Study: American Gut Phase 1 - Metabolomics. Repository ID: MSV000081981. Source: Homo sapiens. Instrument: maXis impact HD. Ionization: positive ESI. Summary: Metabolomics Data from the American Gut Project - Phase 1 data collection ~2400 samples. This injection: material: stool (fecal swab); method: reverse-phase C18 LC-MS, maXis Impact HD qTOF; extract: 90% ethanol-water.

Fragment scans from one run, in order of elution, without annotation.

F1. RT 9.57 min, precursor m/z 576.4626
mass,Height
83.011,95
115.106,83
167.074,89
227.199,77
235.118,83
242.287,83
274.214,116
310.312,83
334.240,110
403.250,104
416.274,107
432.789,116
469.306,86
527.366,142
573.359,436
573.875,104
574.892,116
576.455,999

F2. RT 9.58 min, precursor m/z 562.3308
mass,Height
87.042,147
111.121,106
124.090,109
133.101,168
204.189,103
280.273,147
282.280,644
283.278,144
299.306,256
310.193,118
310.310,758
327.337,135
469.308,185
515.339,191
559.328,100
559.386,999
560.386,341
562.323,320

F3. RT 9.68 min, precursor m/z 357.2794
mass,Height
81.070,63
95.085,83
145.103,65
149.135,52
156.134,67
162.999,70
189.166,56
191.140,63
207.136,117
215.181,139
229.150,67
247.161,79
261.183,92
265.254,74
276.212,94
315.000,54
355.271,103
357.276,999

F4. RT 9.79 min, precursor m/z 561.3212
mass,Height
175.133,83
261.185,50
266.279,58
282.277,188
310.315,146
327.335,75
359.211,50
406.423,53
508.387,57
515.320,53
516.324,48
545.429,58
557.389,60
559.318,77
559.379,947
559.512,183
559.612,55
561.322,999

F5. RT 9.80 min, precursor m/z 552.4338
mass,Height
87.042,160
119.085,136
121.096,123
147.118,123
159.116,144
185.130,120
197.134,176
209.134,123
221.135,139
255.211,141
271.206,130
460.376,290
461.372,157
534.535,277
538.527,173
549.449,125
550.518,144
552.428,999

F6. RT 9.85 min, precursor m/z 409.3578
mass,Height
97.066,52
130.064,41
133.103,67
144.076,38
165.165,31
172.097,33
185.106,36
186.121,40
187.125,152
188.125,67
200.134,138
213.136,85
239.153,59
279.140,33
395.326,43
407.153,93
407.214,33
409.358,999

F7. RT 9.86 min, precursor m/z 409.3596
mass,Height
97.062,91
109.062,48
137.137,51
160.100,47
161.106,33
173.107,145
175.111,36
177.129,41
183.902,48
186.117,38
187.123,212
199.124,33
200.128,38
207.100,41
225.152,35
252.175,35
394.342,41
409.358,999

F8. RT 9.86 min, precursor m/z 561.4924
mass,Height
117.955,56
124.086,148
177.162,67
202.771,92
244.214,56
263.225,63
279.232,338
281.266,58
285.184,61
309.336,58
310.312,72
327.335,59
444.461,65
457.277,106
515.322,148
559.382,999
559.481,63
559.525,70

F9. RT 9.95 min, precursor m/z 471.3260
mass,Height
83.085,37
133.086,50
165.075,42
172.114,50
241.171,38
331.154,65
331.184,42
413.145,38
417.273,55
423.329,43
427.272,47
430.405,284
431.397,68
433.313,37
468.442,50
469.328,50
469.402,33
471.330,999

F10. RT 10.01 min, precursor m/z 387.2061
mass,Height
80.949,44
146.105,25
149.134,47
162.991,39
236.052,33
265.955,53
286.138,37
321.311,27
339.349,45
341.194,117
343.205,36
385.181,56
385.262,159
385.298,80
385.366,92
387.201,999

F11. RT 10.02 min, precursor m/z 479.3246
mass,Height
83.085,92
98.984,212
116.999,86
124.937,77
206.124,74
211.158,106
267.171,63
269.189,94
283.263,126
284.180,60
311.137,129
393.223,69
436.350,72
463.302,80
476.428,103
477.297,86
477.425,83
479.324,999

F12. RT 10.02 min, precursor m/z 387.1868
mass,Height
137.128,101
192.146,91
259.139,84
283.151,84
340.867,64
341.194,331
367.246,88
370.276,88
382.822,57
385.260,999

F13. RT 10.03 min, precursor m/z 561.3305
mass,Height
79.056,36
98.985,44
120.062,53
253.176,35
264.268,91
265.269,36
282.277,64
310.307,75
361.855,41
479.319,49
515.318,192
516.336,80
546.521,130
559.126,35
559.382,871
559.466,48
559.514,159
561.324,999

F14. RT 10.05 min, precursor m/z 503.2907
mass,Height
165.090,36
178.983,41
185.118,48
200.063,31
217.139,35
283.104,32
311.298,34
333.960,36
411.283,53
426.824,34
443.338,34
446.978,36
457.277,160
458.279,93
501.337,81
501.364,93
501.407,42
503.284,999

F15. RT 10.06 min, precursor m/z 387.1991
mass,Height
123.064,43
132.048,32
157.142,26
250.178,65
252.970,32
268.084,26
299.066,43
311.104,29
313.183,30
341.195,132
342.205,29
381.224,26
385.198,36
385.257,319
387.198,999

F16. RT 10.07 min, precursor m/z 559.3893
mass,Height
87.040,48
99.081,62
124.088,60
126.065,54
137.062,62
200.062,66
283.281,50
353.234,64
427.454,70
483.295,50
487.457,48
495.012,64
515.313,96
538.321,48
556.538,58
557.385,54
557.445,78
559.384,999

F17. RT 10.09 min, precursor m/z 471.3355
mass,Height
81.068,36
98.981,33
128.093,42
133.091,39
179.133,38
209.052,47
209.108,44
243.126,60
275.130,41
289.195,46
308.037,39
408.262,41
425.242,46
425.293,41
427.276,52
468.450,42
469.365,60
471.330,999

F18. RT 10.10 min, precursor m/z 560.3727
mass,Height
119.095,310
124.086,363
153.054,219
165.091,182
198.069,272
250.137,197
273.187,272
282.288,242
284.294,197
291.247,182
359.093,204
402.052,212
415.233,182
436.222,212
521.249,204
557.358,999
557.502,242
558.402,303

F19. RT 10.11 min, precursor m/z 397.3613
mass,Height
95.014,44
121.068,40
133.100,44
145.098,53
149.126,64
187.123,99
200.133,64
258.236,50
353.318,46
395.381,48
397.361,999

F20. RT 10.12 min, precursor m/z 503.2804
mass,Height
132.098,38
149.913,53
211.096,35
219.119,38
241.093,36
279.242,35
297.082,44
359.217,38
387.252,42
390.386,36
414.391,39
427.231,33
437.192,35
457.283,80
500.270,48
500.575,42
501.347,92
503.280,999

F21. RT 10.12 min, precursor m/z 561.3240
mass,Height
124.089,110
133.972,37
181.099,30
188.069,38
254.283,31
282.285,90
309.329,29
310.318,29
457.276,39
483.406,29
515.323,40
516.322,32
525.262,43
558.506,54
559.277,32
559.382,569
559.512,248
561.324,999

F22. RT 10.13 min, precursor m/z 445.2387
mass,Height
110.103,26
137.095,27
161.099,44
173.118,35
188.041,34
316.936,48
371.218,22
399.192,24
399.230,84
400.240,60
402.992,27
427.052,27
439.905,27
443.296,145
443.338,182
445.242,999

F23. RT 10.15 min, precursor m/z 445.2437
mass,Height
93.069,71
118.957,59
133.090,106
139.083,57
167.038,75
175.144,48
178.927,44
270.267,46
311.292,35
341.193,93
342.179,40
388.239,44
399.236,110
401.234,38
416.370,44
428.349,33
443.308,267
445.240,999

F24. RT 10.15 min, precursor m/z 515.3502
mass,Height
98.985,52
149.136,43
179.052,48
226.031,46
234.218,82
248.162,55
283.257,43
329.208,50
431.244,82
454.434,78
469.327,68
489.802,61
495.930,57
512.326,57
512.502,68
513.326,91
513.391,142
515.349,999

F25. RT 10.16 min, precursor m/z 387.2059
mass,Height
90.092,140
98.099,118
111.120,240
135.114,92
137.130,92
165.155,105
177.162,92
191.176,188
215.174,100
219.208,126
275.282,209
285.689,188
295.196,96
341.198,266
385.252,999
385.292,161
385.343,140
385.383,397

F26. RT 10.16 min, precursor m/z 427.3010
mass,Height
165.087,53
188.110,77
189.169,51
231.162,64
264.159,69
271.121,35
398.465,53
425.210,102
425.284,95
425.400,47
427.304,999

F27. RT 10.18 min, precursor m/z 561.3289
mass,Height
124.091,82
226.123,52
233.169,36
242.285,36
283.173,36
310.308,46
399.061,36
412.219,49
471.317,50
515.318,257
516.328,61
542.421,39
558.008,41
558.444,36
558.491,38
559.383,999
559.517,148
561.327,943

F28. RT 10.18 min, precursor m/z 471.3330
mass,Height
138.907,39
217.101,68
236.060,46
317.984,39
349.239,41
401.111,58
415.317,80
426.316,65
427.262,44
468.409,41
469.361,179
469.401,44
469.445,73
471.329,999

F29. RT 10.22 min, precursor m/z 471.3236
mass,Height
84.086,44
108.083,55
111.043,39
175.150,48
309.155,40
337.233,51
373.174,35
424.331,48
425.302,39
432.974,64
451.386,39
468.295,35
469.303,31
469.405,44
471.328,999

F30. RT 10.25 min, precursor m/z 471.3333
mass,Height
133.090,62
143.087,43
148.122,67
229.017,37
239.243,56
257.064,35
259.119,42
408.137,59
425.280,42
426.406,34
427.266,32
431.188,30
468.345,30
468.451,35
469.265,45
469.348,32
471.330,999

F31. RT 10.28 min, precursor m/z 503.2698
mass,Height
171.118,266
204.142,344
375.130,233
395.321,211
399.243,400
411.257,311
422.776,400
443.320,211
457.272,599
485.449,366
500.339,255
501.369,999
501.416,500

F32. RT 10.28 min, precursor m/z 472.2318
mass,Height
87.044,833
105.070,722
112.073,722
242.025,527
427.390,444
429.198,500
468.948,500
469.235,444
469.315,999
470.372,527
470.467,583

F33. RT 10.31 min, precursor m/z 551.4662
mass,Height
99.115,98
121.100,71
129.075,86
137.130,74
177.114,122
191.105,86
210.131,68
239.176,113
267.999,77
285.303,104
321.250,77
491.320,92
530.519,89
534.398,77
534.524,175
535.530,104
537.262,65
551.465,999

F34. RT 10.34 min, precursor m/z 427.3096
mass,Height
165.094,82
173.092,69
251.123,41
274.345,64
365.183,90
371.219,51
401.347,41
425.176,85
427.305,999

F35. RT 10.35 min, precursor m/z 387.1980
mass,Height
113.085,34
168.076,29
205.107,57
283.148,39
285.177,36
286.136,50
338.338,38
341.200,89
343.196,29
346.242,31
371.226,113
385.141,27
385.261,268
385.361,33
387.198,999

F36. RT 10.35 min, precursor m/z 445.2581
mass,Height
139.078,131
163.116,108
165.091,182
177.124,136
229.050,113
255.125,136
269.125,210
353.682,176
372.233,108
390.707,147
399.074,159
399.240,505
400.236,272
402.224,233
442.277,119
442.443,227
443.291,414
443.336,999

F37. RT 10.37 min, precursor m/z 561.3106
mass,Height
97.061,78
125.136,80
134.063,76
136.120,66
139.072,61
140.044,78
175.077,66
255.238,66
263.238,83
282.284,137
371.122,90
457.277,78
496.982,78
515.320,146
516.317,73
559.383,999
559.466,146
559.517,87

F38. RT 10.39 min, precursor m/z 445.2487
mass,Height
140.081,196
166.088,144
206.875,157
304.258,131
347.133,150
353.677,157
360.684,235
377.062,209
385.366,176
390.208,163
399.202,150
399.239,477
400.235,202
401.029,131
443.262,653
443.297,248
443.332,999
443.435,170

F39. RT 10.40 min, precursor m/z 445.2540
mass,Height
126.975,385
135.115,281
137.122,229
250.184,364
300.276,343
353.238,489
399.238,999
400.242,229
443.190,281
443.270,229
443.335,802

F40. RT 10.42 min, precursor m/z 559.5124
mass,Height
151.096,63
199.170,90
244.131,67
266.295,74
330.244,63
342.229,74
399.224,65
443.204,85
447.283,63
457.290,67
513.393,65
515.322,96
538.327,79
549.162,70
557.312,63
557.378,146
557.454,114
559.512,999

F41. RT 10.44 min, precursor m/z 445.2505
mass,Height
125.131,205
133.103,147
142.936,295
175.152,213
176.131,131
249.122,156
272.247,319
284.991,139
289.239,418
341.201,172
342.307,172
347.138,270
353.229,164
359.037,180
367.210,197
399.232,696
400.232,147
443.334,999

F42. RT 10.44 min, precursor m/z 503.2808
mass,Height
128.070,51
172.069,32
247.175,30
278.250,46
281.972,34
322.911,41
357.187,55
357.255,55
367.211,33
405.427,43
437.178,37
457.285,121
464.962,32
500.395,66
501.002,39
501.343,51
501.388,33
503.283,999

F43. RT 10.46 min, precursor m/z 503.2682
mass,Height
90.978,369
169.085,461
174.016,354
213.017,354
257.154,338
259.024,477
299.126,292
329.060,400
354.991,523
418.745,354
424.367,523
444.314,430
455.222,430
457.275,999
458.298,553
501.294,477
501.371,707
501.592,492

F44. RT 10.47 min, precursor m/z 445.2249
mass,Height
162.094,94
167.060,137
177.117,120
181.029,141
225.042,86
243.984,124
247.268,120
318.198,116
352.676,133
399.197,86
399.232,309
399.266,137
400.234,103
442.033,81
442.383,150
443.268,257
443.341,999
443.438,99

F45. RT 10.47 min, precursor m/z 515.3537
mass,Height
86.097,37
92.949,41
171.134,33
225.927,49
251.035,28
289.130,28
303.128,30
371.156,32
407.182,33
447.161,37
467.385,23
487.337,28
501.252,33
512.413,26
513.328,27
513.387,45
513.501,57
515.355,999

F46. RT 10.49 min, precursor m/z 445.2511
mass,Height
83.082,235
89.057,285
111.118,316
158.109,214
176.067,204
282.120,235
341.116,204
341.186,163
379.033,173
399.253,632
400.240,510
427.218,285
442.288,173
442.372,183
443.207,245
443.275,806
443.328,999
